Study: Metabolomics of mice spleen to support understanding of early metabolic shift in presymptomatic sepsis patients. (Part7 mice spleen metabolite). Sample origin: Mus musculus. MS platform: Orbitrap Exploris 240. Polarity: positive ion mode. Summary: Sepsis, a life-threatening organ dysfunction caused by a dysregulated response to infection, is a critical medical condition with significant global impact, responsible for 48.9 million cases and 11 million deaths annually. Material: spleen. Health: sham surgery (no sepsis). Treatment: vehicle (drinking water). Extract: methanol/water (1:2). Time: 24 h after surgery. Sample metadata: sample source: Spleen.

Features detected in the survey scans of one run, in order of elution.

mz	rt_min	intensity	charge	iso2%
799.255	7.44	8.2e5	-	-
900.421	7.44	6.7e5	-	-
828.426	7.45	3.0e6	-	-
862.779	7.45	2.8e6	-	-
796.335	7.45	2.6e6	-	-
828.348	7.45	2.4e6	-	-
739.667	7.45	2.2e6	-	-
828.467	7.45	2.0e6	-	-
739.776	7.45	1.4e6	-	-
900.246	7.45	1.4e6	-	-
862.863	7.45	1.3e6	-	-
900.287	7.45	1.3e6	-	-
714.164	7.45	1.1e6	-	-
768.983	7.45	1.0e6	-	-
833.427	7.45	4.8e5	-	-
830.421	7.46	2.1e6	-	-
828.184	7.46	2.1e6	-	-
900.112	7.46	2.0e6	-	-
728.606	7.46	1.6e6	-	-
941.074	7.46	1.5e6	-	-
766.840	7.46	1.4e6	-	-
774.239	7.46	1.2e6	-	-
819.935	7.46	1.2e6	-	-
796.257	7.46	1.1e6	2	-
941.256	7.46	9.6e5	-	-
862.987	7.46	6.8e5	-	-
740.384	7.46	6.5e5	-	-
942.180	7.47	3.2e6	3	-
773.636	7.47	2.8e6	-	-
774.040	7.47	2.1e6	-	-
605.836	7.47	2.1e6	-	-
645.368	7.47	1.8e6	-	-
748.420	7.47	1.1e6	-	-
309.227	7.48	1.5e6	-	-
775.232	7.49	2.6e6	-	-
775.634	7.49	2.5e6	-	-
781.818	7.49	1.9e6	-	-
563.710	7.50	2.9e6	-	-
775.432	7.50	2.8e6	-	-
963.043	7.50	2.5e6	-	-
